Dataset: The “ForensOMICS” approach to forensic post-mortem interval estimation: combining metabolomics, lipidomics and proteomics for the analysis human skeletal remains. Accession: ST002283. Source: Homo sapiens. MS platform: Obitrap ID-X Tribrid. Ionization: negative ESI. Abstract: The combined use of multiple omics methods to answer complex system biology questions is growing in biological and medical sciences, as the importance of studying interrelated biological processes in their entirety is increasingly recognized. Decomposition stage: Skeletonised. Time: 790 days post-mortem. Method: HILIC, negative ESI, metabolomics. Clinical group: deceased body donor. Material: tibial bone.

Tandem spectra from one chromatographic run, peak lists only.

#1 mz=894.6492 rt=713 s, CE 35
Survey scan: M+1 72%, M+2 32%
92.7597: 5 | 98.9381: 6 | 99.4874: 6 | 107.7015: 9 | 109.6374: 7 | 111.6438: 7 | 120.4769: 7 | 133.3904: 8 | 148.2902: 8 | 173.4023: 100 | 173.4118: 52 | 174.3613: 9 | 175.8709: 9 | 375.5720: 11

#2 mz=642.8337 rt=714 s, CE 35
82.9548: 29 | 86.0540: 32 | 107.8797: 36 | 166.9232: 39 | 174.9552: 60 | 219.1294: 32 | 331.6719: 34 | 464.2726: 100 | 506.3213: 77 | 572.4789: 29 | 596.3700: 54

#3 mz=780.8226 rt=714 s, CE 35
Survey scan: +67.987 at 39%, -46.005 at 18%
108.0500: 22 | 125.9352: 24 | 136.0289: 20 | 143.0401: 27 | 149.8061: 28 | 174.9550: 88 | 249.7767: 31 | 304.9122: 100 | 315.1433: 27 | 316.7325: 30 | 372.8992: 41 | 440.4354: 29 | 440.8869: 41 | 490.1446: 29 | 626.2277: 31

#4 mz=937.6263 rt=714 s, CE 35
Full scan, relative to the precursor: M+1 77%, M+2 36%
104.8671: 6 | 113.8488: 6 | 120.9689: 5 | 164.8970: 7 | 164.9049: 8 | 218.7540: 8 | 768.9342: 9 | 892.6213: 100

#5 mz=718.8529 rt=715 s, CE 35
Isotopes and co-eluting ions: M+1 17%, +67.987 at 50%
174.9563: 100 | 197.9497: 15 | 242.9436: 56 | 304.9136: 17 | 310.9309: 43 | 378.9189: 51 | 401.1509: 17

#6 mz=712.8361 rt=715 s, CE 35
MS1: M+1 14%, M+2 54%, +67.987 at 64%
174.9565: 64 | 304.9148: 100 | 440.8883: 26 | 583.3851: 13 | 708.4384: 14

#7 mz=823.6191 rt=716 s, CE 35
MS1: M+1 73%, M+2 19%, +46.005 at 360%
126.1210: 22 | 269.9579: 35 | 293.2331: 29 | 328.0103: 28 | 468.2801: 29 | 726.2836: 32 | 777.5335: 100

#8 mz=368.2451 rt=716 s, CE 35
64.9543: 40 | 140.1736: 50 | 207.8241: 44 | 224.0758: 45 | 296.0956: 52 | 324.0912: 100

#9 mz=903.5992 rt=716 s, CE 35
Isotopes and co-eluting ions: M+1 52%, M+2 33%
94.9549: 20 | 112.9114: 26 | 112.9847: 100 | 156.9646: 46 | 196.0753: 44 | 257.1774: 53 | 270.1797: 43 | 409.1918: 49 | 431.3531: 45 | 488.0708: 43 | 502.7194: 46 | 531.2676: 45 | 586.8711: 54 | 704.6882: 50 | 721.9415: 43

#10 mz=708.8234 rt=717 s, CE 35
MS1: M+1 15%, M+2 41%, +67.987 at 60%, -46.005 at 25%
94.8760: 34 | 100.0650: 41 | 140.1539: 45 | 164.9274: 100 | 174.9558: 92 | 232.9151: 87 | 278.2871: 40 | 300.9014: 63 | 319.1805: 48 | 368.8893: 61 | 435.3670: 41 | 659.2222: 48

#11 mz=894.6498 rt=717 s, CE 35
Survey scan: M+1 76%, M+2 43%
103.0507: 43 | 109.0763: 46 | 128.9866: 50 | 142.9335: 65 | 143.0058: 59 | 255.8691: 86 | 262.2315: 79 | 344.9667: 88 | 359.6543: 88 | 648.7643: 100

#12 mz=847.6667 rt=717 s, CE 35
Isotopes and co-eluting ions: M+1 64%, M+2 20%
252.1731: 25 | 266.9905: 22 | 297.7770: 18 | 302.1266: 24 | 330.1272: 24 | 495.2838: 24 | 543.6873: 24 | 627.5184: 60 | 669.5657: 89 | 682.1124: 24 | 801.6612: 100 | 803.5016: 25

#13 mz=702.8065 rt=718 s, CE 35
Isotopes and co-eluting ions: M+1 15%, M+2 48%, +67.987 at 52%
102.9566: 51 | 136.8626: 46 | 146.9316: 61 | 149.0218: 62 | 150.9977: 54 | 164.9273: 100 | 174.9556: 79 | 220.2268: 51 | 241.7780: 47 | 294.8847: 64 | 304.9136: 96 | 430.8615: 61

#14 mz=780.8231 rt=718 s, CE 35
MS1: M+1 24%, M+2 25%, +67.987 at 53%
89.9385: 13 | 93.9481: 11 | 124.8546: 15 | 129.0030: 15 | 152.1058: 16 | 174.9549: 24 | 192.9742: 24 | 268.0810: 20 | 304.9124: 100 | 416.4445: 24 | 572.3271: 28

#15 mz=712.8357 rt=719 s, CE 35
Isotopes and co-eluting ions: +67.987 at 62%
100.9033: 14 | 174.9563: 67 | 304.9146: 100 | 333.0683: 16 | 372.9015: 26 | 412.7328: 13 | 414.4302: 16 | 619.1017: 16

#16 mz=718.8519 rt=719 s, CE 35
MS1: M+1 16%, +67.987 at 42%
111.1449: 17 | 168.9479: 19 | 174.9564: 100 | 177.8076: 18 | 242.9437: 67 | 281.3235: 20 | 304.0542: 23 | 310.9317: 32 | 367.3966: 19 | 378.9194: 57 | 533.0072: 22 | 576.9653: 21 | 606.8113: 22

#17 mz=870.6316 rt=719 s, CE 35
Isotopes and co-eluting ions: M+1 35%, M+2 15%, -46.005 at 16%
98.8814: 38 | 108.0821: 38 | 119.8483: 49 | 269.7426: 66 | 333.1131: 73 | 568.6920: 100 | 616.0530: 76 | 706.8747: 90 | 816.6895: 79 | 864.9962: 76

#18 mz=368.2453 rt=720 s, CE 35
78.9864: 41 | 87.0651: 39 | 108.9186: 42 | 148.1836: 47 | 202.0869: 52 | 224.0758: 82 | 262.8465: 43 | 296.0975: 57 | 324.0917: 100 | 361.0547: 48

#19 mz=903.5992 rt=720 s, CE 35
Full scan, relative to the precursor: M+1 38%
112.9565: 50 | 112.9850: 81 | 128.1646: 65 | 139.8876: 57 | 254.9710: 80 | 257.9846: 80 | 319.1034: 85 | 720.7294: 100

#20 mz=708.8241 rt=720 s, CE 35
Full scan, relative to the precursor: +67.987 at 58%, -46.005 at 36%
113.9766: 34 | 164.9278: 100 | 174.9556: 60 | 232.9149: 54 | 242.9432: 43 | 243.0936: 36 | 266.7028: 31 | 350.7169: 34 | 367.2225: 30 | 380.4460: 33 | 511.5691: 31 | 580.4087: 32

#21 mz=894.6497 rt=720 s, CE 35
143.1020: 63 | 155.8654: 62 | 157.8846: 61 | 168.1010: 68 | 182.9540: 63 | 186.0991: 69 | 188.9150: 71 | 269.8933: 88 | 371.8376: 100 | 435.7960: 87 | 437.5348: 98

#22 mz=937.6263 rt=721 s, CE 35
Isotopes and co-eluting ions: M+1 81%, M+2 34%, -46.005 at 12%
97.9952: 4 | 108.1401: 5 | 109.9157: 5 | 116.9541: 4 | 120.1496: 6 | 144.9373: 6 | 153.1053: 7 | 180.7800: 6 | 216.8197: 7 | 362.9758: 7 | 686.4415: 8 | 892.6222: 100

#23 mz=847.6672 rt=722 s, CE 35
108.9715: 8 | 114.9559: 10 | 121.1568: 10 | 128.1575: 10 | 177.9415: 13 | 230.1557: 16 | 366.9542: 14 | 523.6167: 16 | 567.2346: 16 | 598.8010: 15 | 627.5162: 35 | 669.5656: 100 | 683.5025: 17 | 788.6594: 16 | 801.6611: 66

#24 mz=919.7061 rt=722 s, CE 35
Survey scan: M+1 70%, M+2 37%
741.6042: 20 | 742.6069: 100 | 874.7029: 49

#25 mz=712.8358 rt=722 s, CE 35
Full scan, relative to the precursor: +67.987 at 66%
81.9658: 13 | 93.9401: 10 | 162.0391: 11 | 174.9563: 47 | 221.0893: 11 | 304.9143: 100 | 308.7043: 11 | 360.6891: 14 | 372.9009: 23 | 403.2505: 13 | 440.8895: 38 | 474.9960: 11 | 488.2914: 12 | 501.1265: 14

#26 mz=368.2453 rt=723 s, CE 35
87.0225: 28 | 95.0503: 33 | 109.8658: 30 | 162.1159: 34 | 223.2162: 33 | 224.0763: 56 | 230.9813: 32 | 268.0905: 34 | 290.1765: 31 | 296.0969: 46 | 303.3784: 32 | 321.0312: 29 | 324.0922: 100

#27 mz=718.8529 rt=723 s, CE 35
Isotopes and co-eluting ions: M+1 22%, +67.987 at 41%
93.9802: 19 | 151.8478: 19 | 174.9562: 100 | 242.9441: 65 | 249.7401: 18 | 310.9331: 24 | 323.9184: 19 | 366.4009: 20 | 378.9189: 53 | 381.0253: 19 | 469.1678: 19 | 672.3607: 34

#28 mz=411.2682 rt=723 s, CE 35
67.0508: 35 | 78.9183: 100 | 116.9971: 34 | 165.0744: 41 | 202.1192: 35 | 279.2604: 31 | 282.9032: 32 | 294.8822: 33

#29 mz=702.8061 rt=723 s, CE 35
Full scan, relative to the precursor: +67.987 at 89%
174.9556: 55 | 284.9832: 38 | 294.8844: 100 | 304.9142: 94 | 306.9007: 39 | 339.9845: 44 | 348.0334: 38

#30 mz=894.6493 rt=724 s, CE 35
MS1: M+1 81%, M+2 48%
109.9652: 56 | 125.0924: 69 | 146.9987: 72 | 148.9986: 71 | 238.1493: 81 | 290.1870: 97 | 316.2542: 80 | 327.7971: 79 | 340.3470: 84 | 386.3174: 92 | 422.2440: 92 | 449.9969: 90 | 498.0950: 100 | 514.1176: 89 | 543.7983: 85 | 849.9401: 97

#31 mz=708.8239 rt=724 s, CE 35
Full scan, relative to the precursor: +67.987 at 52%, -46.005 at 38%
101.8885: 25 | 112.9855: 31 | 164.9275: 76 | 174.9562: 82 | 249.1653: 30 | 300.9025: 64 | 368.8903: 100 | 607.2104: 32

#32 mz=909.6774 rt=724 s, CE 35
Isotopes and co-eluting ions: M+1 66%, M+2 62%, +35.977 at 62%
93.0942: 47 | 119.9688: 52 | 191.0977: 71 | 205.9708: 83 | 356.9469: 80 | 403.1442: 80 | 404.4869: 100 | 587.8058: 84 | 697.6393: 90

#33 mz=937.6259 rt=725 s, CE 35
178.1339: 5 | 321.6577: 7 | 499.5264: 7 | 506.5481: 6 | 507.0331: 6 | 689.9143: 8 | 809.8313: 7 | 877.4890: 7 | 892.6220: 100

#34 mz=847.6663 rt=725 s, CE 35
96.9527: 9 | 105.8555: 9 | 137.1473: 11 | 137.9147: 13 | 144.8549: 13 | 255.7104: 16 | 331.8112: 19 | 594.6472: 17 | 627.5187: 56 | 669.5660: 100 | 801.6628: 53

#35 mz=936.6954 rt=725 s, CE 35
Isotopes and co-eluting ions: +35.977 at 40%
98.9323: 53 | 106.0529: 48 | 120.9617: 51 | 151.9083: 66 | 160.9176: 68 | 258.2454: 65 | 297.6998: 72 | 350.4352: 79 | 376.2935: 80 | 393.7036: 87 | 436.3259: 78 | 459.9925: 82 | 642.5631: 87 | 672.1452: 83 | 726.6294: 78 | 767.7695: 100 | 898.7900: 87

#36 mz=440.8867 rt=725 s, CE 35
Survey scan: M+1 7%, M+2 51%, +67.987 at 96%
103.0840: 4 | 146.9604: 39 | 174.9552: 100 | 196.9060: 4 | 291.0194: 4 | 304.9127: 84 | 370.7396: 4 | 371.1954: 4

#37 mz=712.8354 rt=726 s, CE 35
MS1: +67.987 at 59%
174.1989: 11 | 174.9562: 53 | 301.2133: 12 | 304.9146: 100 | 322.1835: 11 | 372.9001: 19 | 387.8887: 13 | 390.7917: 10 | 408.2495: 11 | 431.9310: 11 | 476.8217: 11 | 563.5786: 12 | 622.1815: 14

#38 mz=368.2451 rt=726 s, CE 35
66.9897: 53 | 70.8862: 41 | 85.8963: 46 | 100.9955: 43 | 145.9461: 44 | 199.0432: 45 | 204.1974: 50 | 221.9254: 42 | 224.0767: 72 | 249.0369: 46 | 324.0919: 100 | 338.6929: 55

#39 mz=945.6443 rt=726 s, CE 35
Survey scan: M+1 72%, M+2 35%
109.1231: 18 | 112.9848: 100 | 145.9130: 25 | 178.0800: 32 | 192.0858: 41 | 195.0876: 28 | 223.8873: 33 | 266.8544: 33 | 316.1674: 33 | 339.8023: 36 | 420.3557: 31 | 631.8341: 40 | 820.5845: 41

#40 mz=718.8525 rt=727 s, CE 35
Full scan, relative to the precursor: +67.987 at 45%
133.1789: 19 | 134.1124: 21 | 174.9563: 100 | 222.9016: 23 | 242.9440: 50 | 310.9305: 42 | 378.9191: 29 | 672.3633: 25
